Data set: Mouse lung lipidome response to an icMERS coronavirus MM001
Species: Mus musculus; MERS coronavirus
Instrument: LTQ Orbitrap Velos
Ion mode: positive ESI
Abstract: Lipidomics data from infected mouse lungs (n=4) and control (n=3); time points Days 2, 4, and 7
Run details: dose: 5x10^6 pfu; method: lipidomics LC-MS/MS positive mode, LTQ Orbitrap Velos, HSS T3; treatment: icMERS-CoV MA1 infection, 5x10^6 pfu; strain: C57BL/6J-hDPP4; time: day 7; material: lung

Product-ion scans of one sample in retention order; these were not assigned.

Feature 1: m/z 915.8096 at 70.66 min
m=95.0860 i=9999 | m=580.6346 i=6523 | m=121.1006 i=6414 | m=135.1175 i=5715 | m=617.5517 i=5500 | m=131.0860 i=5159 | m=125.0875 i=4726 | m=106.9244 i=4406 | m=167.8574 i=4269 | m=281.7244 i=4263 | m=208.0917 i=4208 | m=592.5229 i=4198

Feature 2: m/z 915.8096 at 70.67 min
m=899.0107 i=9999 | m=898.0881 i=7254 | m=897.2708 i=2477 | m=802.9220 i=1718 | m=577.7031 i=1497 | m=616.7681 i=1407 | m=618.7101 i=1279 | m=591.7405 i=1247 | m=579.5110 i=1122 | m=856.0330 i=1076 | m=565.6136 i=1043 | m=615.8689 i=992 | m=603.6339 i=972 | m=597.6458 i=883 | m=587.7373 i=873 | m=655.7770 i=846 | m=659.7982 i=830 | m=559.6723 i=827 | m=859.6752 i=808 | m=709.7731 i=748 | m=614.7833 i=673 | m=633.7969 i=669 | m=599.6335 i=665 | m=583.7253 i=632 | m=628.6624 i=624 | m=575.7389 i=592 | m=627.7643 i=587 | m=858.0793 i=567

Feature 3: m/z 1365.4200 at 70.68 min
m=369.1248 i=9999 | m=295.0832 i=6376 | m=370.0969 i=5361 | m=281.1486 i=2234 | m=296.1199 i=1950 | m=282.1234 i=1697 | m=443.2027 i=1167 | m=1347.4023 i=711 | m=742.8916 i=675 | m=1305.3530 i=633 | m=444.3330 i=610 | m=1330.8076 i=594 | m=782.8885 i=558 | m=712.8114 i=521 | m=713.9056 i=493 | m=982.0415 i=455 | m=591.0921 i=447 | m=1338.1642 i=419 | m=504.2109 i=408 | m=780.0704 i=404 | m=766.7726 i=402 | m=887.9990 i=396 | m=651.6257 i=393 | m=430.0755 i=383 | m=731.6578 i=355 | m=1069.2419 i=354 | m=516.9255 i=342 | m=977.3710 i=323

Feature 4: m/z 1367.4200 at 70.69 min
m=369.1914 i=9999 | m=295.1176 i=6484 | m=370.1689 i=5170 | m=281.0501 i=3896 | m=371.1516 i=3012 | m=296.1178 i=2649 | m=282.0944 i=2629 | m=372.1903 i=1776 | m=283.2061 i=1727 | m=740.8206 i=1726 | m=443.1960 i=1305 | m=1349.4132 i=1186 | m=297.1292 i=854 | m=445.2437 i=807 | m=591.7501 i=628 | m=744.9550 i=622 | m=767.8591 i=620 | m=591.0735 i=503 | m=355.2538 i=457 | m=765.6917 i=437 | m=518.3805 i=437 | m=815.8757 i=429 | m=778.5508 i=417 | m=726.7000 i=408 | m=1350.4684 i=407 | m=907.2889 i=394 | m=444.1306 i=371 | m=652.7599 i=359

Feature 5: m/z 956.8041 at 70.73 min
m=611.7013 i=9999 | m=939.9927 i=9027 | m=635.6892 i=7558 | m=671.7343 i=803 | m=939.2694 i=767 | m=673.7618 i=766 | m=613.6837 i=611 | m=609.6455 i=591 | m=675.6838 i=514 | m=922.0134 i=391 | m=699.7173 i=362 | m=311.3635 i=304 | m=637.6666 i=300 | m=674.7153 i=215 | m=938.1436 i=205 | m=700.7404 i=172 | m=269.3087 i=166 | m=625.6697 i=164 | m=651.7751 i=160 | m=633.7565 i=152 | m=597.6565 i=133 | m=575.5756 i=130 | m=649.6119 i=130 | m=652.7525 i=119 | m=287.2851 i=107 | m=576.8081 i=106 | m=697.6481 i=104 | m=623.7238 i=103

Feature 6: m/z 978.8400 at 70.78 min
m=962.0139 i=9999 | m=961.0825 i=5610 | m=678.7217 i=1893 | m=679.7142 i=1503 | m=628.7072 i=1351 | m=629.7252 i=1153 | m=654.7249 i=1040 | m=655.7308 i=953 | m=602.7216 i=691 | m=653.7406 i=654 | m=944.0348 i=619 | m=627.6750 i=614 | m=677.7521 i=551 | m=603.7292 i=524 | m=680.7174 i=500 | m=630.7348 i=489 | m=656.7530 i=476 | m=704.7465 i=424 | m=657.7487 i=415 | m=962.6382 i=406 | m=601.7400 i=387 | m=604.6952 i=387 | m=681.7485 i=368 | m=652.7605 i=368 | m=631.8231 i=363 | m=960.4646 i=307 | m=705.7363 i=271 | m=943.0583 i=261

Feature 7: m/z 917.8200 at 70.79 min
m=900.1047 i=9999 | m=857.9274 i=7073 | m=900.9752 i=6092 | m=601.7009 i=3848 | m=899.1580 i=2951 | m=575.7286 i=2709 | m=577.6737 i=2176 | m=786.8834 i=2138 | m=883.0131 i=1662 | m=862.0151 i=1635 | m=611.7668 i=1606 | m=604.7803 i=1585 | m=576.7209 i=1487 | m=616.9031 i=1426 | m=635.7205 i=1423 | m=860.0957 i=1403 | m=637.7690 i=1348 | m=602.8726 i=1261 | m=647.7141 i=1259 | m=617.7716 i=1248 | m=821.1008 i=1237 | m=603.7506 i=1165 | m=661.7337 i=1109 | m=861.1813 i=1072 | m=446.5341 i=1028 | m=632.7727 i=1014 | m=665.6705 i=989 | m=685.5269 i=986

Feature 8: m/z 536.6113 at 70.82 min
m=536.6125 i=9999 | m=535.6017 i=1199 | m=536.5242 i=188 | m=536.4950 i=138 | m=536.4105 i=72 | m=536.7859 i=69 | m=536.4565 i=65 | m=535.5075 i=61 | m=536.8598 i=59 | m=536.7518 i=59 | m=536.3362 i=56 | m=536.8282 i=53 | m=536.3773 i=53 | m=536.2988 i=50

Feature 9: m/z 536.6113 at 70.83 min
m=519.3751 i=9999

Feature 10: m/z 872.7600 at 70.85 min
m=855.8435 i=9999 | m=551.6088 i=7035 | m=599.6514 i=4772 | m=575.6249 i=2929 | m=577.6334 i=1960 | m=573.6198 i=1500 | m=184.0809 i=1382 | m=601.6107 i=1169 | m=837.9277 i=717 | m=287.2823 i=462 | m=313.3217 i=345 | m=603.6927 i=272 | m=549.7074 i=264 | m=269.2200 i=228 | m=627.6645 i=196 | m=605.5563 i=176 | m=261.2126 i=150 | m=854.0835 i=137 | m=571.7379 i=129 | m=687.8256 i=124

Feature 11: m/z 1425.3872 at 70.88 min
m=429.1772 i=9999 | m=355.1030 i=7343 | m=341.0793 i=3833 | m=503.2114 i=3576 | m=504.2679 i=3547 | m=431.1977 i=2868 | m=430.1322 i=2680 | m=356.2558 i=2636 | m=325.1203 i=2293 | m=357.1542 i=1871 | m=1393.5343 i=1756 | m=342.0562 i=1680 | m=505.2455 i=1540 | m=343.0565 i=1060 | m=327.0475 i=986 | m=415.1201 i=931 | m=369.2319 i=930 | m=577.8311 i=881 | m=1392.7109 i=872 | m=370.2008 i=703 | m=1187.2981 i=533 | m=297.1390 i=488 | m=416.2401 i=439 | m=1170.0387 i=431 | m=1171.3992 i=384 | m=1097.4904 i=380 | m=417.2051 i=350 | m=326.2727 i=339

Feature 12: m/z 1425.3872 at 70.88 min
m=355.0791 i=9999 | m=429.2018 i=9638 | m=430.1677 i=6201 | m=503.2499 i=5761 | m=341.0728 i=5161 | m=504.2411 i=2822 | m=356.1426 i=2113 | m=342.1269 i=2066 | m=415.0457 i=1438 | m=1170.1885 i=1282 | m=325.0529 i=1219 | m=1392.6782 i=1138 | m=327.0489 i=1048 | m=1391.9586 i=942 | m=1408.2811 i=627 | m=369.2090 i=576 | m=326.0995 i=523 | m=798.8802 i=423 | m=1095.1113 i=423 | m=800.3081 i=382 | m=874.3162 i=381 | m=791.8840 i=378 | m=1407.3188 i=326 | m=651.3672 i=307 | m=339.1255 i=298 | m=627.1240 i=291 | m=796.8922 i=287 | m=613.7107 i=271
